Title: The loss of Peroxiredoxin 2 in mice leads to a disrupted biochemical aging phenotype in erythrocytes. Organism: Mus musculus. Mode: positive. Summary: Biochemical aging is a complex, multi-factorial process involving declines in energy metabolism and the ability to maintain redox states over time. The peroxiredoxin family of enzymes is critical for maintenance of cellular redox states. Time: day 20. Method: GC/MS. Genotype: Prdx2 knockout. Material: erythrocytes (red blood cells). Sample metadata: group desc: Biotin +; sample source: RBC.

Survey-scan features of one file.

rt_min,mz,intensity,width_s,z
6.26,206.3,1.2e5,2,-
6.26,298.5,1.1e5,1,-
6.28,72.5,1.8e5,6,-
6.28,267.1,7.5e4,2,-
6.29,281.4,6.1e4,3,-
6.29,71.8,6.2e4,3,-
6.30,120.1,8.4e4,1,-
6.30,301.2,6.1e4,1,-
6.31,209.2,9.5e4,3,1
6.33,96.3,7.5e4,1,-
6.33,193.2,7.3e4,2,-
6.33,190.7,7.1e4,2,-
6.34,69.1,9.8e4,2,-
6.34,76.8,1.4e5,2,-
6.35,132.8,1.1e5,2,-
6.35,206.5,9.4e4,2,-
6.37,145.8,6.3e4,2,-
6.37,149.2,8.7e4,2,-
6.38,72.1,9.5e4,2,-
6.39,148.2,8.0e4,6,-
6.39,146.5,9.8e4,1,-
6.40,151.1,1.3e5,1,-
6.40,266.1,9.0e4,1,-
6.41,316.2,1.7e5,1,-
6.41,192.1,1.4e5,1,-
6.41,317.2,8.9e4,1,-
6.41,178.2,8.0e4,1,-
6.41,117.2,6.2e4,1,-
6.41,120.0,5.9e4,4,-
6.42,72.0,1.2e5,4,-
6.42,216.2,7.8e4,2,-
6.42,145.9,6.1e4,3,-
6.43,141.0,9.0e4,2,-
6.44,282.2,5.8e4,1,-
6.44,133.0,9.1e4,6,-
6.45,431.2,1.6e5,1,-
6.45,98.1,1.3e5,1,-
6.45,96.2,8.3e4,2,-
6.45,68.0,7.7e4,1,-
6.45,70.1,6.8e4,4,-
6.45,55.1,5.9e4,1,-
6.45,112.2,2.2e5,1,-
6.45,69.0,1.8e5,2,-
6.45,281.1,1.2e5,6,-
6.45,56.1,1.1e5,2,-
6.45,76.1,8.7e4,3,-
6.45,131.0,7.1e4,1,-
6.45,251.1,6.5e4,1,1
6.46,224.1,1.3e5,1,-
6.46,59.1,8.6e4,6,-
6.46,193.0,7.9e4,2,-
6.47,191.1,1.2e5,1,-
6.47,283.1,5.7e4,2,1
6.49,247.9,1.2e5,1,1
6.49,57.2,8.3e4,1,-
6.49,86.2,6.0e4,1,-
6.49,100.0,5.9e4,2,-
6.52,120.0,6.4e4,2,-
6.52,205.1,6.2e4,1,-
6.54,56.1,6.1e4,2,-
6.55,76.5,7.2e4,2,-
6.55,132.8,7.4e4,2,-
6.56,146.5,1.1e5,1,-
6.57,146.3,6.2e4,1,-
6.57,145.5,6.0e4,2,-
6.58,74.1,1.6e5,2,-
6.58,190.7,8.0e4,2,-
6.58,282.2,7.8e4,2,-
6.58,120.1,6.4e4,2,-
6.58,193.2,8.0e4,2,-
6.59,206.3,9.0e4,3,-
6.59,96.2,8.0e4,1,-
6.59,192.3,7.2e4,2,-
6.60,77.4,9.1e4,2,-
6.62,188.3,9.0e4,2,-
6.64,466.0,7.0e4,2,-
6.64,193.1,7.0e4,5,1
6.64,120.1,7.3e4,1,-
6.65,59.1,5.7e4,3,-
6.65,133.0,8.4e4,3,-
6.65,68.8,6.0e4,4,-
6.66,96.0,6.3e4,2,-
6.66,69.1,1.1e5,3,-
6.68,130.9,6.8e4,2,-
6.69,206.4,8.2e4,3,-
6.69,66.1,5.7e4,1,-
6.69,72.2,1.1e5,3,-
6.71,146.6,1.4e5,2,-
6.72,149.1,8.3e4,4,-
6.74,281.1,2.4e5,1,-
6.74,225.2,1.4e5,1,-
6.74,151.0,1.4e5,1,-
6.74,295.9,9.5e4,3,-
6.74,211.2,7.5e4,2,-
6.74,204.6,7.3e4,1,-
6.74,188.2,6.9e4,1,-
6.74,248.1,6.1e4,3,-
6.74,221.2,6.0e4,3,-
6.75,299.2,2.2e5,3,1
6.75,160.2,1.4e5,1,-
